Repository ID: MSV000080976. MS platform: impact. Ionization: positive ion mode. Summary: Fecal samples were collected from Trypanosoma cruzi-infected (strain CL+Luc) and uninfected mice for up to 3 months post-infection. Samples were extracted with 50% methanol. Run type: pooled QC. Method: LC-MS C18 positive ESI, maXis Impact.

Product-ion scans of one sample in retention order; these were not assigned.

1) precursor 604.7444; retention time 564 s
{"mz": [117.095, 175.136, 375.237, 389.253, 402.262, 431.280, 433.280, 447.295, 460.305, 491.321, 505.334, 549.365, 563.377, 604.744], "intensity": [3, 2, 3, 4, 3, 3, 4, 4, 2, 2, 4, 2, 4, 100]}

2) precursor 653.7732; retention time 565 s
{"mz": [117.095, 175.136, 389.251, 405.245, 417.267, 446.286, 447.292, 505.334, 563.375, 621.417, 637.413, 651.939, 652.191, 653.774], "intensity": [5, 3, 5, 4, 3, 3, 7, 6, 5, 4, 4, 6, 9, 100]}

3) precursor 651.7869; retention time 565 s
{"mz": [117.094, 175.136, 389.250, 405.246, 447.290, 475.307, 505.334, 563.376, 621.417, 637.414, 648.432, 648.768, 649.100, 649.432], "intensity": [59, 51, 54, 42, 77, 40, 61, 58, 47, 43, 65, 100, 65, 60]}

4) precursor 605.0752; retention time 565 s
{"mz": [117.094, 375.237, 389.251, 402.260, 431.281, 433.277, 447.295, 460.304, 491.316, 505.333, 549.360, 563.376, 603.408, 605.075], "intensity": [3, 3, 3, 2, 2, 3, 4, 3, 2, 3, 2, 3, 6, 100]}

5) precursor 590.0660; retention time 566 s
{"mz": [117.094, 175.134, 380.246, 389.250, 409.268, 438.288, 447.292, 467.308, 505.336, 506.333, 563.374, 587.549, 588.545, 590.065], "intensity": [2, 2, 2, 6, 3, 3, 6, 2, 5, 2, 4, 3, 1, 100]}

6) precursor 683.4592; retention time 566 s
{"mz": [117.095, 389.250, 432.273, 438.288, 447.293, 490.310, 505.333, 519.333, 563.372, 621.418, 679.459, 680.465, 680.966, 683.459], "intensity": [10, 9, 7, 7, 12, 8, 9, 6, 7, 8, 9, 10, 8, 100]}

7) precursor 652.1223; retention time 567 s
{"mz": [117.095, 175.136, 389.250, 409.268, 447.292, 463.286, 505.333, 521.331, 563.375, 579.370, 621.418, 637.413, 648.766, 649.101], "intensity": [75, 43, 75, 40, 100, 46, 79, 40, 58, 46, 79, 50, 57, 59]}

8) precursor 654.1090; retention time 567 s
{"mz": [117.095, 389.252, 405.246, 446.287, 447.292, 504.328, 505.333, 563.377, 621.418, 637.415, 651.940, 652.191, 652.441, 654.109], "intensity": [5, 8, 5, 6, 9, 5, 7, 7, 7, 6, 8, 11, 8, 100]}

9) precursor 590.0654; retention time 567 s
{"mz": [233.176, 313.199, 331.211, 371.242, 380.246, 389.251, 409.268, 438.289, 447.292, 467.313, 505.336, 563.378, 587.547, 590.066], "intensity": [2, 2, 2, 2, 2, 4, 2, 3, 5, 2, 5, 4, 3, 100]}

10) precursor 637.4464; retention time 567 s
{"mz": [117.095, 175.135, 389.252, 424.271, 447.292, 505.334, 563.377, 593.385, 621.417, 634.426, 634.912, 635.167, 635.419, 635.668], "intensity": [45, 46, 63, 44, 84, 58, 48, 46, 67, 68, 75, 100, 81, 45]}

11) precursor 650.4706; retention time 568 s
{"mz": [117.094, 175.135, 389.253, 405.247, 409.268, 446.286, 447.292, 505.335, 563.376, 621.419, 637.410, 648.097, 648.430, 648.766], "intensity": [41, 31, 42, 34, 31, 32, 58, 54, 43, 43, 29, 92, 100, 59]}

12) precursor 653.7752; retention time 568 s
{"mz": [117.094, 389.252, 405.248, 417.265, 446.286, 447.292, 475.307, 505.335, 563.375, 621.418, 637.413, 651.944, 652.192, 653.776], "intensity": [4, 5, 3, 3, 4, 8, 3, 5, 5, 5, 4, 5, 7, 100]}

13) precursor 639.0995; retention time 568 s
{"mz": [117.094, 380.249, 389.253, 419.262, 424.275, 438.289, 447.293, 453.296, 477.303, 505.336, 563.376, 593.389, 621.418, 639.100], "intensity": [4, 3, 5, 3, 3, 3, 6, 3, 4, 5, 4, 3, 4, 100]}

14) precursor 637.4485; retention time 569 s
{"mz": [117.095, 175.136, 389.251, 419.264, 424.274, 438.290, 447.293, 505.333, 563.378, 593.386, 621.420, 634.917, 635.167, 635.416], "intensity": [54, 46, 71, 69, 48, 46, 100, 76, 76, 61, 67, 54, 66, 60]}

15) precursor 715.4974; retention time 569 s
{"mz": [117.094, 157.125, 175.136, 389.251, 447.294, 505.338, 563.377, 621.416, 653.411, 679.457, 711.804, 712.140, 712.472, 712.812], "intensity": [52, 24, 43, 31, 34, 28, 28, 23, 23, 28, 55, 84, 100, 40]}

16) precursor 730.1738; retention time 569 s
{"mz": [99.084, 117.095, 175.136, 389.244, 447.288, 505.333, 563.369, 621.418, 679.458, 726.480, 726.817, 727.151, 727.479, 728.491], "intensity": [45, 100, 62, 55, 59, 77, 60, 65, 53, 85, 96, 89, 65, 52]}

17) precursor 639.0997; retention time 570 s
{"mz": [117.095, 175.136, 361.220, 389.252, 419.263, 424.276, 447.292, 453.295, 477.305, 505.334, 563.377, 593.387, 621.420, 639.100], "intensity": [3, 3, 3, 5, 3, 3, 5, 3, 3, 5, 4, 3, 4, 100]}

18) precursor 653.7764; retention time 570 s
{"mz": [117.095, 380.248, 389.253, 409.269, 446.287, 447.294, 475.306, 504.326, 505.337, 563.377, 621.422, 651.942, 652.194, 653.776], "intensity": [5, 4, 6, 4, 4, 7, 4, 4, 6, 6, 5, 9, 11, 100]}

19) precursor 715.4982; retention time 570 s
{"mz": [117.095, 133.088, 157.125, 175.136, 389.253, 447.294, 505.334, 563.375, 621.418, 679.461, 711.454, 711.804, 712.142, 712.473], "intensity": [66, 37, 38, 54, 44, 57, 55, 44, 46, 34, 39, 54, 100, 74]}

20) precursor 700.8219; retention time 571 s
{"mz": [117.095, 133.089, 175.135, 389.251, 447.293, 505.334, 563.378, 621.419, 679.462, 697.134, 697.467, 697.802, 698.138, 698.460], "intensity": [49, 22, 43, 25, 33, 30, 27, 27, 25, 46, 100, 75, 40, 32]}

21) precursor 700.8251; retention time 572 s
{"mz": [117.095, 175.136, 389.251, 403.251, 447.295, 461.291, 505.335, 563.378, 621.418, 679.462, 697.131, 697.468, 697.803, 698.137], "intensity": [70, 49, 48, 33, 57, 32, 53, 41, 39, 53, 56, 99, 100, 37]}

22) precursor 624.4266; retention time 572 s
{"mz": [117.094, 175.137, 389.254, 402.262, 431.281, 433.278, 447.294, 460.302, 491.320, 505.334, 563.378, 607.405, 621.419, 624.425], "intensity": [4, 3, 4, 3, 4, 3, 5, 3, 3, 5, 4, 4, 5, 100]}

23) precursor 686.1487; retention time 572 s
{"mz": [117.095, 175.136, 389.250, 447.292, 468.299, 563.378, 621.422, 679.462, 682.456, 682.699, 682.793, 682.951, 683.129, 683.460], "intensity": [48, 33, 33, 32, 27, 30, 31, 30, 43, 30, 82, 33, 100, 54]}

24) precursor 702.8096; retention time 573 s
{"mz": [117.094, 389.252, 409.269, 447.294, 461.294, 490.312, 505.335, 563.379, 621.419, 679.462, 699.477, 699.727, 699.975, 702.811], "intensity": [6, 6, 6, 8, 6, 6, 6, 6, 5, 6, 6, 9, 7, 100]}

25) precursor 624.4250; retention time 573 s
{"mz": [117.095, 375.236, 389.254, 431.284, 433.278, 447.294, 489.324, 491.320, 505.337, 549.364, 563.376, 607.408, 621.420, 624.426], "intensity": [3, 3, 4, 4, 4, 6, 3, 3, 4, 3, 4, 4, 5, 100]}

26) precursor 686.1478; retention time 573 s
{"mz": [117.095, 175.136, 389.253, 447.295, 468.302, 505.337, 563.378, 621.420, 679.462, 681.442, 682.454, 682.790, 683.127, 683.460], "intensity": [69, 47, 49, 65, 41, 56, 60, 50, 53, 44, 57, 100, 78, 46]}

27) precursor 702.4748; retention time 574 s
{"mz": [117.095, 389.252, 447.295, 461.294, 490.314, 505.337, 519.335, 563.380, 621.421, 679.463, 699.477, 699.722, 699.976, 702.476], "intensity": [5, 5, 6, 4, 4, 6, 4, 5, 5, 6, 7, 6, 5, 100]}

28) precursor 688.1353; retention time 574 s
{"mz": [117.095, 175.137, 389.253, 410.260, 439.282, 447.295, 468.302, 497.322, 505.335, 563.376, 621.422, 679.464, 681.443, 688.135], "intensity": [7, 4, 6, 5, 6, 8, 7, 5, 6, 6, 7, 6, 4, 100]}

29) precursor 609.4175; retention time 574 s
{"mz": [117.095, 175.136, 313.199, 351.229, 380.247, 389.253, 409.270, 438.289, 447.295, 467.312, 496.331, 505.338, 563.378, 609.416], "intensity": [3, 3, 2, 2, 3, 4, 3, 3, 7, 3, 2, 6, 5, 100]}

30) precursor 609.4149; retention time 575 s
{"mz": [117.094, 175.135, 313.200, 331.209, 380.245, 389.253, 409.268, 438.289, 447.294, 467.311, 496.329, 505.333, 563.377, 609.414], "intensity": [3, 2, 2, 3, 3, 5, 4, 4, 8, 3, 2, 6, 5, 100]}

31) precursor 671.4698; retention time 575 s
{"mz": [117.095, 175.136, 389.251, 405.246, 446.290, 447.292, 463.287, 505.334, 563.375, 621.419, 637.412, 668.117, 668.448, 668.785], "intensity": [86, 70, 74, 61, 49, 99, 48, 80, 60, 74, 47, 73, 100, 47]}

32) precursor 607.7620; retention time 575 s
{"mz": [117.095, 175.135, 313.201, 331.210, 380.246, 389.251, 409.267, 438.289, 438.792, 447.292, 467.310, 496.332, 505.334, 563.377], "intensity": [48, 28, 29, 30, 36, 89, 39, 43, 27, 100, 31, 33, 72, 71]}

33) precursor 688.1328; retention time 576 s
{"mz": [117.094, 389.252, 409.268, 410.259, 439.278, 447.294, 468.298, 497.321, 505.335, 526.341, 563.377, 621.418, 679.462, 688.133], "intensity": [7, 7, 6, 6, 6, 7, 6, 6, 8, 5, 7, 7, 6, 100]}

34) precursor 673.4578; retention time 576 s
{"mz": [117.095, 175.136, 389.252, 409.267, 417.266, 446.286, 447.293, 475.311, 504.329, 505.333, 563.377, 621.419, 671.693, 673.458], "intensity": [5, 4, 8, 4, 5, 6, 9, 5, 5, 7, 6, 6, 5, 100]}

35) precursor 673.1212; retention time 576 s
{"mz": [117.094, 175.135, 389.252, 405.245, 409.268, 417.265, 446.285, 447.293, 475.307, 505.333, 563.375, 621.418, 637.414, 673.122], "intensity": [4, 4, 5, 3, 4, 4, 4, 6, 4, 5, 5, 5, 4, 100]}

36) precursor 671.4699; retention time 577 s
{"mz": [117.094, 175.135, 389.252, 405.246, 446.285, 447.293, 463.288, 505.334, 563.376, 579.369, 621.416, 637.411, 668.113, 668.450], "intensity": [80, 67, 74, 53, 48, 100, 44, 81, 79, 51, 76, 53, 66, 60]}

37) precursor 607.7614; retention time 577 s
{"mz": [117.095, 175.136, 186.127, 313.199, 371.241, 380.249, 389.252, 409.267, 438.289, 438.791, 447.292, 467.308, 505.335, 563.376], "intensity": [40, 26, 25, 31, 27, 34, 75, 37, 45, 27, 100, 32, 73, 71]}

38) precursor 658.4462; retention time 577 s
{"mz": [117.094, 389.252, 409.268, 419.261, 438.289, 447.293, 453.293, 477.303, 482.316, 505.335, 563.377, 621.417, 651.430, 658.447], "intensity": [4, 4, 5, 4, 3, 6, 4, 3, 3, 5, 4, 4, 4, 100]}

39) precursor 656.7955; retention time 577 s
{"mz": [117.095, 175.135, 389.251, 419.262, 424.272, 447.292, 477.302, 505.335, 563.375, 593.387, 621.418, 651.430, 653.439, 653.773], "intensity": [87, 69, 89, 58, 60, 98, 60, 100, 67, 70, 69, 79, 72, 76]}

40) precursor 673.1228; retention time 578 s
{"mz": [117.095, 380.248, 388.245, 389.251, 405.246, 409.267, 417.266, 446.285, 447.293, 475.306, 505.334, 563.376, 621.419, 673.123], "intensity": [5, 3, 4, 5, 3, 4, 4, 4, 7, 4, 5, 5, 4, 100]}

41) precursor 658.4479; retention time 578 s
{"mz": [117.095, 175.136, 389.252, 419.262, 424.274, 447.293, 477.304, 482.315, 505.334, 563.377, 593.388, 621.417, 651.428, 658.447], "intensity": [4, 3, 5, 4, 4, 6, 3, 3, 5, 5, 3, 4, 4, 100]}

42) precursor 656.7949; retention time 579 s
{"mz": [117.095, 175.136, 389.253, 395.253, 419.263, 447.292, 453.295, 477.304, 505.334, 535.346, 563.377, 621.417, 651.430, 653.776], "intensity": [70, 65, 63, 50, 57, 100, 49, 58, 63, 48, 79, 62, 71, 46]}

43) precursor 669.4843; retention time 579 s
{"mz": [117.095, 175.134, 380.245, 389.252, 405.246, 446.287, 447.293, 475.309, 505.335, 563.377, 621.419, 637.414, 667.445, 667.779], "intensity": [45, 24, 25, 36, 26, 34, 47, 25, 38, 36, 34, 24, 73, 100]}

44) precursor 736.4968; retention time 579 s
{"mz": [99.084, 115.079, 117.095, 133.089, 157.125, 175.136, 438.289, 447.293, 483.308, 505.336, 563.376, 621.418, 679.460, 736.497], "intensity": [4, 3, 5, 3, 3, 5, 3, 3, 3, 3, 3, 3, 3, 100]}

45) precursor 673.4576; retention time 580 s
{"mz": [117.095, 175.136, 313.201, 389.252, 417.264, 438.289, 446.286, 447.294, 467.311, 475.307, 505.333, 563.376, 621.419, 673.458], "intensity": [5, 5, 5, 7, 7, 5, 8, 10, 5, 5, 9, 7, 7, 100]}

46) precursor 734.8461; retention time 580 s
{"mz": [99.085, 117.095, 133.090, 157.123, 175.137, 389.250, 447.293, 505.334, 563.377, 621.419, 731.154, 731.489, 731.825, 732.158], "intensity": [49, 96, 50, 43, 46, 45, 66, 56, 47, 47, 77, 88, 100, 52]}

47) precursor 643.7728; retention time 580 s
{"mz": [117.095, 389.252, 431.283, 433.278, 447.293, 489.325, 491.320, 505.333, 563.378, 621.420, 640.929, 641.185, 641.435, 643.771], "intensity": [5, 6, 5, 5, 6, 4, 4, 5, 4, 5, 6, 8, 12, 100]}

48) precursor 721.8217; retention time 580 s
{"mz": [117.094, 157.124, 175.135, 389.252, 403.249, 447.293, 461.291, 490.310, 505.335, 519.332, 563.375, 621.420, 679.463, 721.822], "intensity": [6, 3, 4, 3, 2, 3, 3, 3, 4, 4, 3, 2, 3, 100]}

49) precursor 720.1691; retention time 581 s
{"mz": [117.095, 157.126, 175.136, 233.177, 389.253, 447.294, 505.334, 563.375, 621.421, 716.480, 716.812, 717.147, 717.485, 717.820], "intensity": [57, 28, 38, 25, 30, 43, 33, 26, 35, 63, 96, 100, 59, 26]}

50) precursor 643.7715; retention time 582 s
{"mz": [117.094, 389.252, 431.280, 433.277, 438.288, 447.293, 491.320, 505.335, 563.374, 621.419, 640.930, 641.185, 641.433, 643.771], "intensity": [4, 5, 4, 4, 4, 6, 4, 4, 4, 4, 4, 4, 5, 100]}

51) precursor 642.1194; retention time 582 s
{"mz": [117.094, 175.136, 375.236, 389.250, 402.259, 433.277, 447.294, 491.319, 505.333, 549.361, 563.378, 607.404, 621.417, 638.670], "intensity": [52, 48, 61, 67, 48, 70, 100, 67, 60, 50, 61, 55, 59, 49]}

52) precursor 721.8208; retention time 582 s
{"mz": [117.095, 133.089, 175.135, 389.252, 403.249, 432.272, 447.292, 461.290, 490.315, 505.335, 563.377, 621.417, 679.458, 721.821], "intensity": [4, 3, 3, 3, 4, 3, 4, 3, 3, 4, 3, 3, 3, 100]}

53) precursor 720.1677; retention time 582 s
{"mz": [117.095, 175.135, 233.177, 389.251, 447.293, 461.291, 505.334, 563.375, 621.420, 679.461, 716.475, 716.814, 717.148, 717.483], "intensity": [77, 69, 46, 55, 64, 44, 48, 54, 60, 51, 72, 100, 84, 44]}

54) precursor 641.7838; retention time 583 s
{"mz": [117.094, 375.234, 389.251, 409.266, 431.278, 433.276, 447.293, 491.317, 505.335, 549.357, 563.375, 607.400, 621.418, 638.919], "intensity": [70, 70, 88, 62, 67, 84, 98, 72, 100, 76, 77, 71, 85, 58]}

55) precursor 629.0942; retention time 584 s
{"mz": [117.094, 313.199, 380.246, 389.252, 409.267, 438.288, 447.292, 467.309, 496.329, 505.334, 563.376, 621.417, 627.413, 629.095], "intensity": [4, 4, 3, 7, 4, 5, 8, 5, 3, 7, 7, 6, 4, 100]}

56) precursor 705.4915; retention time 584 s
{"mz": [117.094, 175.135, 389.250, 447.293, 497.321, 505.331, 563.372, 621.419, 679.459, 681.437, 701.798, 702.135, 702.471, 702.807], "intensity": [97, 67, 61, 87, 52, 75, 57, 60, 52, 62, 60, 98, 100, 49]}

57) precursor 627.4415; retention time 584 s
{"mz": [117.095, 175.135, 380.246, 389.251, 409.269, 438.288, 447.293, 467.309, 496.329, 505.334, 563.375, 621.418, 624.423, 624.756], "intensity": [43, 40, 33, 77, 51, 58, 91, 45, 34, 100, 71, 76, 42, 32]}

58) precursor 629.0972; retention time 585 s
{"mz": [117.095, 313.201, 371.243, 380.248, 389.252, 409.269, 438.291, 447.293, 467.311, 496.333, 505.336, 563.379, 621.420, 629.097], "intensity": [5, 3, 3, 4, 7, 5, 6, 9, 5, 3, 8, 7, 7, 100]}

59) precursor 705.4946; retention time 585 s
{"mz": [117.094, 175.136, 389.252, 439.279, 447.294, 468.302, 505.338, 563.375, 621.420, 679.460, 681.446, 701.806, 702.139, 702.473], "intensity": [100, 78, 81, 58, 75, 58, 83, 79, 77, 75, 58, 54, 89, 87]}

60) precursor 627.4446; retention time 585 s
{"mz": [117.095, 175.136, 380.248, 389.252, 409.268, 438.289, 447.294, 448.300, 467.310, 496.333, 505.337, 563.378, 621.420, 622.425], "intensity": [44, 28, 33, 64, 54, 51, 100, 27, 47, 35, 75, 64, 70, 28]}
